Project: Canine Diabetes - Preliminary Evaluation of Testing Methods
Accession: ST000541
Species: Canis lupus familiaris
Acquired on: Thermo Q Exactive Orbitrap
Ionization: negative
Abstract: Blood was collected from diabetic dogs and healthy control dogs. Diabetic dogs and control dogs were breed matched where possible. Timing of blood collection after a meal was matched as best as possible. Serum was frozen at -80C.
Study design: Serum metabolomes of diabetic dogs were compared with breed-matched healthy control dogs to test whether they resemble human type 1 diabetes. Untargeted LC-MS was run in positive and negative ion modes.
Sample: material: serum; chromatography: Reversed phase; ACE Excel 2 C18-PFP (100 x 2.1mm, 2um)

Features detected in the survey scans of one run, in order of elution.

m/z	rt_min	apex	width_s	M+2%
88.8987	2.51	6.8e4	6	-
146.0823	2.51	6.1e4	5	-
170.8709	2.51	4.4e4	7	-
129.0306	2.51	4.0e4	6	-
172.8679	2.51	3.9e4	6	-
175.0248	2.51	3.6e4	5	-
288.9497	2.51	3.1e4	5	-
162.8391	2.52	3.6e5	8	-
89.0752	2.52	1.0e5	8	-
255.9601	2.52	3.8e4	6	-
119.9469	2.52	3.1e4	7	-
129.0558	2.53	1.0e5	10	-
173.0091	2.53	9.4e4	13	-
308.9303	2.53	3.6e4	18	-
117.0193	2.55	3.5e5	6	-
73.0289	2.55	4.2e4	5	-
252.9067	2.56	3.1e4	16	-
164.0578	2.57	1.0e5	5	-
88.9012	2.59	7.6e4	11	-
230.9967	2.59	3.3e4	10	-
308.9153	2.60	3.1e4	32	-
155.0826	2.62	1.2e5	6	-
128.0718	2.63	1.2e5	6	-
150.9224	2.63	4.8e4	7	-
186.9941	2.63	3.5e4	5	-
299.9794	2.63	3.3e4	6	-
148.9243	2.64	4.3e4	7	-
141.0194	2.68	5.0e4	6	-
195.8109	2.68	3.0e4	10	-
268.9528	2.70	5.6e4	98	-
180.8996	2.70	4.8e4	51	-
225.0167	2.71	3.8e4	5	-
92.0066	2.72	1.2e5	12	-
160.9179	2.75	4.9e4	184	-
330.9232	2.75	3.6e4	64	-
244.9283	2.76	3.1e4	11	-
190.9284	2.78	2.4e5	50	-
147.0663	2.78	1.4e5	6	-
289.0676	2.80	3.3e4	4	-
243.0619	2.82	4.7e4	6	-
333.0572	2.82	3.7e4	4	-
208.9169	2.84	6.1e4	98	-
257.0415	2.84	3.5e4	6	-
183.0411	2.88	3.6e4	5	-
302.0993	2.90	3.8e5	6	-
256.0938	2.90	2.7e5	5	-
160.0437	2.90	5.2e4	5	-
284.9176	2.91	7.2e4	97	-
292.0705	2.91	4.6e4	5	-
375.0680	2.91	4.5e4	5	-
392.0950	2.91	4.4e4	5	-
338.1091	2.91	3.4e4	6	-
88.8991	2.92	1.0e5	6	-
227.0785	2.92	3.8e4	5	-
299.9175	2.92	3.3e4	19	-
257.8191	2.94	4.2e4	42	-
202.9695	2.96	6.5e4	90	-
256.9008	2.96	3.4e4	12	-
251.0407	2.98	3.1e4	5	-
292.1401	2.99	5.0e4	6	-
121.0295	3.03	1.4e5	6	-
192.0700	3.03	8.8e4	5	-
235.0222	3.03	8.8e4	6	-
279.0120	3.03	5.6e4	5	-
246.9449	3.03	3.7e4	59	-
231.8947	3.03	3.7e4	35	-
89.0751	3.05	1.0e5	5	-
88.8989	3.05	9.1e4	3	-
232.9027	3.06	2.6e5	305	-
240.9278	3.06	1.2e5	100	-
178.9490	3.06	3.9e4	96	-
115.0401	3.07	1.2e5	17	-
344.8797	3.07	5.6e4	130	-
117.0557	3.07	3.6e4	17	-
374.9125	3.09	5.1e4	120	-
147.0663	3.10	8.9e4	6	-
304.9145	3.13	4.8e4	51	-
255.8220	3.13	4.6e4	41	-
92.0067	3.14	1.4e5	25	-
172.0615	3.14	8.7e4	6	-
197.8079	3.14	3.6e4	18	-
322.8978	3.19	1.7e5	255	-
197.0314	3.19	7.9e4	5	-
138.9649	3.19	4.8e4	139	-
167.0209	3.19	3.7e4	5	-
88.9011	3.22	4.9e4	10	-
212.1038	3.22	4.5e4	6	-
263.9391	3.27	3.3e4	95	-
290.9481	3.29	4.6e4	129	-
140.9861	3.29	3.3e4	69	-
89.0098	3.30	2.3e5	93	-
246.9704	3.30	5.2e4	99	-
237.0915	3.30	4.0e4	6	-
424.9201	3.31	6.6e4	123	-
192.0700	3.33	8.5e4	6	-
102.0195	3.36	3.5e4	18	-
210.9722	3.37	1.6e5	5	-
147.0663	3.37	1.1e5	5	-
288.9496	3.37	6.6e4	7	-
162.9824	3.37	6.6e4	34	-
323.9812	3.37	5.5e4	5	-
254.0743	3.37	5.0e4	6	-
97.0039	3.37	4.6e4	8	-
383.1224	3.38	4.2e5	5	2
242.0669	3.38	2.9e5	5	-
132.9950	3.38	2.5e5	6	-
310.0245	3.38	2.1e5	5	-
186.0866	3.38	2.1e5	5	-
100.9879	3.38	2.0e5	74	-
238.0251	3.38	1.3e5	5	29
354.0142	3.38	8.9e4	5	-
224.0564	3.38	8.8e4	5	-
292.0440	3.38	7.5e4	5	-
325.9969	3.38	7.0e4	7	-
389.1424	3.38	6.7e4	5	-
256.9551	3.38	6.6e4	99	-
198.0772	3.38	6.5e4	5	-
131.9986	3.38	6.4e4	5	-
196.0616	3.38	6.2e4	5	-
144.9779	3.38	5.1e4	11	-
445.0930	3.38	4.9e4	5	-
82.9538	3.38	4.9e4	10	-
296.0584	3.38	4.4e4	4	-
209.9759	3.38	4.1e4	5	-
360.0322	3.38	3.9e4	6	-
236.0564	3.38	3.7e4	4	-
300.0251	3.38	3.4e4	5	-
334.0044	3.38	3.4e4	6	-
270.9390	3.38	3.1e4	3	-
92.0066	3.39	1.3e5	8	-
316.0415	3.39	1.0e5	7	-
266.9448	3.39	8.0e4	7	-
378.0119	3.39	5.1e4	6	-
212.9674	3.39	4.4e4	9	-
111.9734	3.39	4.1e4	107	-
119.9469	3.39	3.7e4	11	-
307.0590	3.43	6.7e4	4	-
317.0875	3.43	6.5e4	5	-
89.0751	3.45	1.1e5	6	-
121.0296	3.46	1.3e5	40	-
144.0666	3.46	7.1e4	7	-
88.9014	3.46	4.9e4	11	-
216.9300	3.47	1.5e5	262	-
248.9603	3.47	4.5e4	31	-
229.9634	3.49	3.2e4	12	-
352.9308	3.50	4.1e4	90	-
206.9725	3.50	3.7e4	83	-
172.9405	3.51	2.4e5	309	-
328.9075	3.51	4.4e4	97	-
184.9702	3.51	3.5e4	32	-
307.9289	3.53	9.4e4	132	-
530.8800	3.53	3.7e4	96	-
88.9655	3.54	2.2e5	32	-
180.8996	3.54	4.4e4	31	-
177.0227	3.54	4.1e4	4	-
263.0229	3.55	9.4e4	15	-
179.0384	3.55	4.5e4	9	-
130.0509	3.55	3.1e4	6	-
144.9449	3.61	3.8e4	47	-
129.0194	3.62	1.3e5	11	-
88.8995	3.64	1.0e5	4	-
115.0401	3.65	5.9e4	8	-
340.9372	3.66	3.9e4	28	-
202.9414	3.69	2.1e5	304	-
145.0506	3.69	1.5e5	6	-
304.9146	3.69	4.9e4	29	-
156.9627	3.69	3.6e4	98	-
118.9873	3.72	7.9e4	276	-
250.0388	3.73	4.1e4	15	-
92.0066	3.75	1.3e5	22	-
162.0595	3.75	1.2e5	6	-
114.0561	3.77	4.7e4	6	-
89.0768	3.77	4.3e4	13	-
202.1197	3.79	4.5e4	6	-
142.0509	3.80	9.5e4	7	-
79.9563	3.81	3.3e4	4	-
219.0774	3.83	7.2e4	7	-
88.9010	3.83	4.4e4	9	-
117.0192	3.86	3.6e4	19	-
143.0349	3.88	8.0e4	8	-
102.9487	3.90	3.1e4	33	-
328.9584	3.94	8.1e4	18	-
188.9129	3.95	2.2e5	164	-
368.9510	3.95	5.8e4	18	-
308.9153	3.95	4.9e4	29	-
172.8310	3.95	3.7e4	4	-
246.9448	3.96	1.8e5	20	-
370.9926	3.96	8.3e4	13	-
188.7132	3.96	7.0e4	4	-
340.9083	3.96	3.4e4	10	-
242.9062	3.96	3.2e4	6	-
425.0407	3.97	1.6e5	13	-
334.9208	3.97	1.3e5	260	-
206.9962	3.97	9.6e4	16	-
518.9010	3.97	6.1e4	20	-
80.9644	3.97	5.1e4	6	-
202.9652	3.99	2.4e5	17	-
255.8225	3.99	1.5e5	13	-
903.6520	3.99	6.9e4	16	-
462.9328	3.99	6.8e4	13	-
